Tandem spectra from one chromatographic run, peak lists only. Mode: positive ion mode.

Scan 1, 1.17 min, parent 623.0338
475.994 23
477.987 57
540.003 100
541.007 22
558.020 24
623.031 43

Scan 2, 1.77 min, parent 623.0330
393.972 32
413.960 26
413.988 29
475.993 33
477.994 48
540.004 85
623.031 100

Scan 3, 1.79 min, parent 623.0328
475.992 42
477.980 31
540.009 100
558.019 41
623.041 79

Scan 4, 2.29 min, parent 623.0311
393.969 23
415.966 22
455.992 32
475.990 29
477.991 42
540.012 88
558.020 44
623.030 100

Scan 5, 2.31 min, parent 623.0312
331.953 36
415.980 55
475.993 46
477.989 61
540.001 38
558.026 92
623.036 100

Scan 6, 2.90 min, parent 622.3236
157.095 79
167.116 58
244.130 47
415.977 42
455.986 44
475.989 42
477.988 62
540.007 100
558.015 91

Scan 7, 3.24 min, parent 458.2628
70.061 11
73.079 5
215.139 100
216.139 13

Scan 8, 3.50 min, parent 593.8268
74.054 14
84.040 55
84.076 80
86.092 35
87.049 19
101.067 35
102.050 27
118.083 24
119.078 15
129.099 73
171.113 20
172.070 12
183.111 66
195.073 14
197.163 20
212.103 10
224.175 10
229.118 100
230.114 21
241.083 22
242.151 25
242.188 20
247.125 14
295.108 10
312.125 11
342.172 10
342.250 21
370.243 25
397.729 15
406.245 20
406.739 13
407.242 13
425.218 12
455.334 24
483.332 22
540.353 17

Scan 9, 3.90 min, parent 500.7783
70.060 40
84.076 12
86.092 30
120.077 5
126.086 4
128.103 7
129.099 30
130.062 4
132.077 7
157.095 7
159.089 100
160.095 12
167.081 11
169.133 7
170.058 15
171.109 4
173.127 71
174.129 7
185.090 18
201.119 8
202.114 5
215.138 71
216.142 11
226.155 5
254.114 14
254.146 7
270.155 4
272.125 13
284.167 4
298.153 22
299.157 11
302.171 11
315.180 7
341.183 6
486.254 9
487.263 4

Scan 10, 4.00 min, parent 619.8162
84.041 26
129.096 58
213.089 25
226.116 25
253.168 27
386.205 34
477.986 29
540.008 100
574.297 31

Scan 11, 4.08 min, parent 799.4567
86.090 12
159.076 4
185.123 5
187.070 13
187.106 23
213.159 12
215.140 8
272.162 19
284.199 4
286.209 5
288.114 4
288.156 13
289.158 6
300.155 100
301.156 11
314.209 8
315.212 5
371.230 5
383.189 4
399.223 49
401.210 16
402.210 5
472.278 4
484.311 4
486.295 4
500.272 8
501.284 4
512.310 18
514.287 7
568.345 5
596.358 4
613.352 20
614.362 5
615.360 4

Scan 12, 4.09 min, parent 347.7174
69.066 5
83.057 6
84.039 6
86.092 51
87.092 5
110.068 83
111.067 7
125.058 4
131.115 4
132.099 12
138.063 9
176.111 5
178.132 34
179.139 5
197.124 5
203.133 4
205.143 4
206.126 7
209.099 5
223.154 71
224.160 14
233.146 6
235.160 4
242.146 9
250.165 7
251.150 100
252.153 11
268.176 7
299.151 5
302.162 18
303.164 5
316.178 7
334.188 4
343.188 6
344.175 20
345.177 7

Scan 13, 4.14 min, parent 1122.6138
186.121 5
214.118 10
217.119 11
282.181 10
283.139 12
298.178 7
304.153 7
311.139 4
328.161 19
396.224 17
397.227 6
425.216 9
468.252 4
479.223 6
492.320 4
496.254 26
497.255 7
505.277 4
510.269 7
514.288 100
515.291 21
516.291 4
579.356 7
581.341 14
582.347 4
592.312 18
593.310 5
609.338 63
610.340 21
627.377 10
795.463 13
796.468 8
819.475 7
906.507 16
907.514 4
1122.614 18

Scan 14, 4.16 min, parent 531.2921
70.060 26
84.039 17
86.091 9
101.067 11
120.078 31
121.079 5
129.065 5
129.100 5
169.130 6
181.085 5
203.113 4
215.139 100
216.142 13
217.136 4
242.147 5
273.172 4
296.140 4
314.145 10
331.173 5
370.210 4
402.212 6
442.186 6
459.236 7
468.251 4
527.292 8

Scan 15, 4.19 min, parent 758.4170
70.060 4
72.077 7
84.040 5
86.092 13
129.097 8
160.090 3
171.109 4
173.089 5
187.106 100
188.107 11
199.104 5
201.087 8
215.136 5
288.118 4
288.153 19
300.155 5
357.144 7
375.152 6
399.232 4
416.711 5
424.213 4
428.254 4
527.325 7
529.299 5
589.286 8
628.353 4
741.440 6

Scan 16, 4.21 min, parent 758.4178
70.061 10
72.075 4
84.076 8
86.091 20
129.099 6
171.111 4
173.090 10
185.163 4
187.106 100
188.110 11
189.118 3
199.105 8
201.087 13
213.158 4
215.138 3
230.150 5
244.122 3
270.148 3
286.107 2
288.155 18
300.157 4
357.142 7
375.157 3
416.213 3
460.232 3
470.227 5
488.231 3
494.774 4
529.297 3
553.273 3
558.305 3
571.268 3
628.357 3
665.369 3
703.368 3
742.449 3

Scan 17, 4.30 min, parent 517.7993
72.075 9
84.039 31
84.076 29
86.091 19
90.051 20
102.051 33
103.052 7
120.077 100
121.079 9
129.099 47
155.081 6
157.132 5
173.127 86
174.129 6
177.101 13
185.127 10
186.128 5
201.086 45
201.122 38
202.123 4
205.096 7
228.133 9
228.169 12
231.148 7
242.151 8
281.197 5
282.183 7
300.190 7
313.189 5
313.229 5
361.220 5
370.247 12
398.235 7
428.291 5
481.314 9
499.322 9

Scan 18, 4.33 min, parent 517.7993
72.075 6
84.041 38
84.076 28
86.092 13
90.050 17
102.050 36
103.051 10
120.077 100
128.105 5
129.100 40
155.079 10
155.116 6
157.132 8
173.126 74
174.128 12
177.101 14
182.130 6
185.130 8
186.124 6
201.087 45
201.122 32
202.126 6
205.098 6
228.133 5
228.171 16
231.149 9
242.149 6
249.125 4
281.198 5
282.184 5
299.210 5
300.195 7
370.244 10
376.240 4
481.319 10
499.324 10

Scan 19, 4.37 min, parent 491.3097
70.060 17
84.039 15
86.092 100
102.051 30
112.085 16
127.085 12
155.079 22
156.081 7
157.108 21
183.149 12
203.139 24
211.146 7
225.169 88
226.171 7
228.171 10
242.199 21
253.165 37
256.132 24
268.166 7
269.211 7
270.191 13
284.125 32
296.227 7
324.230 10
338.255 7
355.283 36
366.251 27
367.256 8
382.285 8
383.278 36
384.284 12
451.328 9
468.368 70
469.369 23
470.374 8
479.335 20

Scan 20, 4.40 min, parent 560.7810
72.076 11
86.092 8
101.066 5
102.051 5
120.078 5
132.100 6
136.071 15
213.086 13
223.107 100
224.113 15
225.127 5
251.103 25
252.103 11
270.108 18
285.152 6
287.132 25
301.116 9
355.165 6
370.169 8
380.147 26
381.144 6
398.167 33
400.219 5
469.246 7
485.197 5
497.237 10

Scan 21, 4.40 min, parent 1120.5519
213.085 5
223.103 11
251.101 16
285.155 4
287.136 6
301.118 5
341.215 4
344.125 4
370.179 7
380.151 34
381.152 8
398.167 34
399.179 5
469.241 5
480.211 4
493.230 10
494.237 5
497.237 28
498.245 7
511.253 4
590.288 4
610.325 11
611.298 4
628.331 100
629.333 36
630.337 6
741.414 16
742.414 4
762.331 4
763.334 5
872.375 4
890.389 14
891.396 9
989.454 25
990.455 5
1120.547 22

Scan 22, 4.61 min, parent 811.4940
86.091 47
199.180 63
200.139 11
216.093 8
226.083 8
227.174 66
228.134 19
229.153 79
230.156 12
243.132 20
244.091 47
267.245 15
295.240 12
312.159 9
329.183 9
339.164 11
340.152 8
341.213 12
342.232 9
356.219 37
357.179 72
358.181 18
367.163 9
425.239 23
442.264 22
443.270 9
452.249 10
453.238 19
454.306 9
470.263 100
471.264 22
538.326 15
555.349 42
556.354 16
583.347 79
584.349 17

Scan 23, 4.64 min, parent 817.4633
86.092 25
159.089 32
173.129 10
187.082 12
202.080 10
203.138 13
227.155 12
255.151 12
258.142 10
272.176 100
273.181 12
283.146 12
287.169 28
297.154 33
300.171 48
301.172 13
315.166 52
368.239 16
388.155 11
400.253 19
410.242 28
428.252 29
473.252 16
482.274 10
483.237 21
501.247 27
502.244 9
568.322 10
586.337 22
587.332 10
596.320 21
597.321 14
614.330 35
615.339 19
728.414 9
817.474 18

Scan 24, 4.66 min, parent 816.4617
86.090 16
130.060 8
159.090 30
170.059 7
200.141 7
202.081 8
203.139 12
227.171 8
255.146 12
269.160 17
272.176 100
273.178 19
287.172 17
297.157 34
300.171 27
315.167 36
340.168 8
357.190 9
382.243 7
383.228 7
400.254 14
410.242 11
414.213 7
428.252 27
473.245 10
483.238 16
484.239 9
501.247 26
517.296 7
523.327 7
569.316 7
586.332 13
596.315 10
614.336 16
727.412 9
816.468 18

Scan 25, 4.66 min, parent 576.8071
72.075 8
120.077 100
121.081 6
175.117 12
219.148 30
220.152 10
226.119 6
230.075 20
247.145 9
263.104 7
271.176 5
277.113 6
288.204 5
329.144 6
343.160 6
397.223 6
416.199 5
417.246 6
451.238 8
564.312 24
565.319 7

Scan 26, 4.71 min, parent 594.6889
84.075 16
86.092 99
87.094 8
129.099 100
130.102 19
143.116 18
171.111 19
186.122 62
201.124 7
212.102 7
219.134 11
228.134 26
269.123 24
285.165 8
285.191 9
293.222 8
297.121 7
299.204 14
300.205 7
313.220 11
341.223 13
342.171 18
347.230 9
360.142 7
370.177 8
398.246 11
398.274 12
399.278 7
404.254 20
422.175 7
496.214 8
517.344 7
526.334 7
553.238 15
571.250 15
573.256 6

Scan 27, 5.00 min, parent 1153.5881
169.133 15
211.145 3
262.104 8
326.172 6
373.150 4
458.242 8
460.252 3
472.241 100
473.241 24
474.256 3
486.242 15
487.231 5
583.286 5
584.292 4
668.364 25
669.365 11
682.364 13

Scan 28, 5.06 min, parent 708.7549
84.074 11
86.092 100
129.099 68
130.101 6
143.115 7
171.113 8
183.114 7
186.122 28
199.180 9
201.124 13
212.104 5
228.135 34
229.118 27
242.190 8
257.163 5
269.122 5
285.192 11
299.211 9
313.225 11
341.219 13
342.204 31
347.229 7
352.165 6
370.248 7
398.278 13
404.250 9
439.198 5
455.278 6
498.271 6
517.331 5
526.337 7
571.252 5
625.405 10
656.340 11
684.340 9
699.348 5

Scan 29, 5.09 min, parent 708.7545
84.075 15
85.080 5
86.092 100
87.095 7
102.051 6
129.099 70
143.113 9
171.113 9
183.107 5
186.121 26
201.122 17
228.135 33
229.119 31
242.185 7
269.124 5
285.194 7
297.178 5
299.208 16
313.224 12
314.205 6
341.219 10
342.200 17
343.211 8
347.227 8
370.246 6
395.173 6
398.246 5
398.277 10
404.249 7
426.314 5
427.294 6
571.251 8
625.402 8
626.403 6
656.341 5
684.346 6

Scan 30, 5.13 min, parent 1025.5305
70.060 8
86.094 9
169.133 62
170.137 14
197.127 9
198.131 7
209.074 6
211.138 19
247.127 7
344.182 100
345.158 10
345.194 16
373.154 41
374.164 6
384.185 6
458.240 39
459.244 6
486.235 57
487.243 13
488.243 7
540.304 44
541.303 7
583.285 11
654.378 8
682.354 22
683.358 7

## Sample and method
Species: Homo sapiens
Acquired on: maXis
Extract: ethyl acetate and methanol
Method: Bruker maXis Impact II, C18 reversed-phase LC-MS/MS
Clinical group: cystic fibrosis
Material: sputum
Project: Longitudinal CF Sputum Samples
